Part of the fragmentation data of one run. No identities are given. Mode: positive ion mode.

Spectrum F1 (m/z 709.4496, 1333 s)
303.231/1000
304.234/210
285.219/203
267.211/105
109.100/60
286.224/60
161.133/49
107.085/49
259.204/47
201.164/46
187.146/39
81.070/37
121.098/37
179.143/35
275.238/35
125.096/34
175.150/34
137.099/31

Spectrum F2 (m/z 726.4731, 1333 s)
303.230/1000
304.228/198
285.218/153
135.116/77
267.207/61
227.130/48
502.423/46
145.114/40
147.121/39
207.131/39
305.235/39

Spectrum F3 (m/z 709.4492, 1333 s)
303.230/1000
304.235/224
267.211/160
285.218/152
161.131/48
109.064/40
286.227/38
259.198/30
257.217/29
133.097/28
123.117/27
137.091/25
151.110/25
275.234/25
305.227/24
268.208/23
83.085/23
199.148/23

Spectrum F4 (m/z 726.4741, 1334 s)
303.231/1000
304.234/222
285.216/173
407.236/70
305.237/60
175.143/54
267.205/52
241.196/36
483.394/35
121.098/34
709.465/33
259.218/33
257.221/31

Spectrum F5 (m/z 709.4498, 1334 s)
303.231/1000
285.217/205
304.233/197
267.212/129
161.134/65
123.118/58
81.068/48
286.220/46
121.100/45
179.147/41
305.232/40
259.202/39
257.225/37
227.176/37
137.095/35
286.255/33
109.064/32
95.086/30

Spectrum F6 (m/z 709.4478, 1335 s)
303.232/1000
304.234/216
285.220/149
267.206/87
161.132/46
275.232/43
95.084/31
227.177/31
81.072/30
121.102/29
286.225/29
259.206/29
135.118/28
107.086/27
268.220/26
109.064/26
123.118/26
173.131/24

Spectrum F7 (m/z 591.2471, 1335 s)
531.228/1000
259.210/875
137.072/650
231.161/613

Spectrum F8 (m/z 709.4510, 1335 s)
303.230/1000
304.232/260
285.219/230
267.212/88
259.200/55
109.067/46
305.235/46
81.069/46
135.115/44
227.180/44
161.134/43
286.224/41
257.223/36
179.141/35
137.095/34
123.078/31
95.084/30
125.097/28

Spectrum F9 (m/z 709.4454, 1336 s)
303.231/1000
304.237/169
285.220/168
267.211/78
286.220/68
257.223/43
259.207/39
227.176/36
161.134/35
135.113/35
123.114/32
151.112/32
305.237/30
179.138/30
121.098/28
137.100/28
109.065/27
275.239/26

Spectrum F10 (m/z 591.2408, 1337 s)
527.501/1000
559.244/981
147.109/924

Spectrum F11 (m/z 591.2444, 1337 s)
313.264/1000

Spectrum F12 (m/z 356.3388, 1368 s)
62.061/1000
71.085/363
339.325/285
85.101/276
95.086/261
81.072/145
67.054/117
338.349/117
83.087/111
109.102/94
111.114/94
340.314/83
340.352/73
265.219/53
98.105/52
96.087/50
177.164/50
224.100/47

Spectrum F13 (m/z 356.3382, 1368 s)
62.059/1000
71.086/259
85.100/244
339.338/227
95.084/223
338.343/200
109.101/134
99.114/112
81.069/99
97.100/89
69.069/58
83.086/55
111.112/50
340.327/50
67.060/49
98.104/46
100.123/41
262.940/39

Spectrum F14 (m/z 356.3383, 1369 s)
62.060/1000
85.101/325
71.086/283
339.327/262
338.342/173
83.085/127
95.086/126
109.103/117
97.099/104
81.067/97
67.052/95
69.068/73
123.116/52
72.089/51
111.118/44
63.067/32
340.346/31
295.293/28

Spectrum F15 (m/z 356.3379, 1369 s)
62.060/1000
71.086/290
339.330/256
85.101/215
95.085/183
338.343/157
109.101/121
81.069/96
83.089/94
340.331/75
123.117/49
63.065/41
67.056/39
110.104/38
63.085/31
97.101/31
111.117/23
113.136/22

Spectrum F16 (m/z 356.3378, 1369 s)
62.060/1000
339.321/336
338.337/333
71.085/311
85.101/260
95.086/222
109.100/138
81.069/130
83.086/130
123.115/75
340.314/67
97.101/59
69.068/55
165.171/52
63.064/51
99.115/42
96.090/41
67.054/37

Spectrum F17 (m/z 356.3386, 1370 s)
62.061/1000
85.101/306
339.323/283
71.086/268
95.085/240
338.344/233
81.068/120
83.085/102
109.101/78
340.327/65
97.101/64
111.117/61
67.056/52
113.130/52
63.062/50
69.070/46
99.121/42
57.069/38

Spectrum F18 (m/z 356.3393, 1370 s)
62.060/1000
85.100/319
339.325/308
71.086/300
95.087/182
338.341/150
109.100/137
81.069/119
340.325/103
97.098/85
69.069/81
113.132/61
67.055/57
83.087/36
86.102/33
99.114/30
63.065/29
123.121/26

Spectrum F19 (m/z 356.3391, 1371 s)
62.060/1000
71.084/310
339.331/249
85.101/197
338.336/194
109.102/179
95.085/178
83.085/104
81.069/93
67.053/80
340.330/63
97.104/61
99.116/35
137.131/35
123.118/34
69.070/33
113.132/33
111.120/29

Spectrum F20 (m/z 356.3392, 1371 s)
62.060/1000
85.100/302
71.085/267
339.327/252
338.341/192
95.086/150
109.099/126
67.053/92
83.085/65
81.070/60
97.103/53
86.102/50
340.337/43
99.118/40
111.118/31
69.069/30
57.067/24
72.086/20

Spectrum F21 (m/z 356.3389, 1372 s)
62.061/1000
71.085/361
339.323/312
85.101/307
95.086/220
338.338/175
81.069/105
109.098/98
83.085/96
97.101/74
63.066/69
123.117/64
111.120/62
69.066/60
340.332/55
99.116/46
113.133/40
72.089/36

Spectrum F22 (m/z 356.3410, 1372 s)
62.060/1000
339.330/255
85.101/228
71.086/216
95.084/198
338.344/169
81.069/89
83.086/78
63.061/67
109.104/63
97.100/62
99.116/55
123.120/51
340.336/49
57.068/41
67.054/35
113.134/34
96.087/34

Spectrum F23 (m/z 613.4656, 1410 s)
261.219/1000
335.258/963
595.474/847
259.203/647
245.104/379
337.257/373
281.210/363
336.256/358
95.086/342
596.487/316
109.063/295
177.161/279
335.333/268
109.128/258
277.197/258

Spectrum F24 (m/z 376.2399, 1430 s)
292.201/1000
302.186/906
294.189/839
293.184/822
210.168/517
123.111/415

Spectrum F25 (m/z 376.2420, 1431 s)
292.196/1000
302.183/435
293.201/364
275.174/315
246.949/283
303.168/272

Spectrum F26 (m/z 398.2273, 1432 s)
398.244/1000
398.363/67

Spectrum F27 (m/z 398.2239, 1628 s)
398.240/1000

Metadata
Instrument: micrOTOF-Q II
Run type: pooled QC
Project: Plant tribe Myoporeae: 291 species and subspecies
